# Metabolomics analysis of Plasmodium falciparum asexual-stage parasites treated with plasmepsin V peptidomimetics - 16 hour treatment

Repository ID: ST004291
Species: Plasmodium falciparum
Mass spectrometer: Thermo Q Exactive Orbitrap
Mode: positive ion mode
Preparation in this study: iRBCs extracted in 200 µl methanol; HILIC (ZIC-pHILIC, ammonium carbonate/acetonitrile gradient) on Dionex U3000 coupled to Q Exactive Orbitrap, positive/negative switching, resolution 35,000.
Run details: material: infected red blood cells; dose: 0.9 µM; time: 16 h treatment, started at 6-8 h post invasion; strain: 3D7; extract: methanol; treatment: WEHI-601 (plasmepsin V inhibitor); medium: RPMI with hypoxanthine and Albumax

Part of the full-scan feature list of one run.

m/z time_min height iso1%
624.501 3.62 1.3e5 -
1028.785 3.62 1.2e5 -
625.512 3.62 1.1e5 52
848.539 3.62 1.0e5 -
655.509 3.62 8.9e4 -
604.538 3.62 8.0e4 -
93.397 3.62 7.9e4 -
883.604 3.62 7.3e4 -
782.497 3.62 6.9e4 -
203.134 3.62 6.4e4 -
679.450 3.62 4.0e4 -
92.725 3.63 2.7e5 -
719.462 3.63 2.4e5 37
883.523 3.63 2.1e5 -
90.279 3.63 1.5e5 -
93.173 3.63 1.4e5 -
721.475 3.63 1.2e5 -
797.527 3.63 1.1e5 -
87.839 3.63 1.1e5 -
907.525 3.63 1.1e5 -
90.505 3.63 8.2e4 -
853.560 3.63 7.8e4 -
828.474 3.63 7.4e4 -
95.391 3.63 7.2e4 -
87.615 3.63 4.0e4 -
785.514 3.65 2.4e5 -
695.459 3.65 1.9e5 -
598.486 3.65 1.4e5 -
92.836 3.65 1.2e5 -
574.482 3.65 1.2e5 -
807.496 3.65 9.7e4 -
1002.769 3.65 9.5e4 45
930.604 3.65 9.5e4 -
907.606 3.65 9.1e4 -
876.556 3.66 2.8e5 43
863.558 3.66 2.3e5 -
697.475 3.66 1.9e5 23
854.572 3.66 1.8e5 44
799.541 3.66 1.3e5 -
931.526 3.66 1.2e5 -
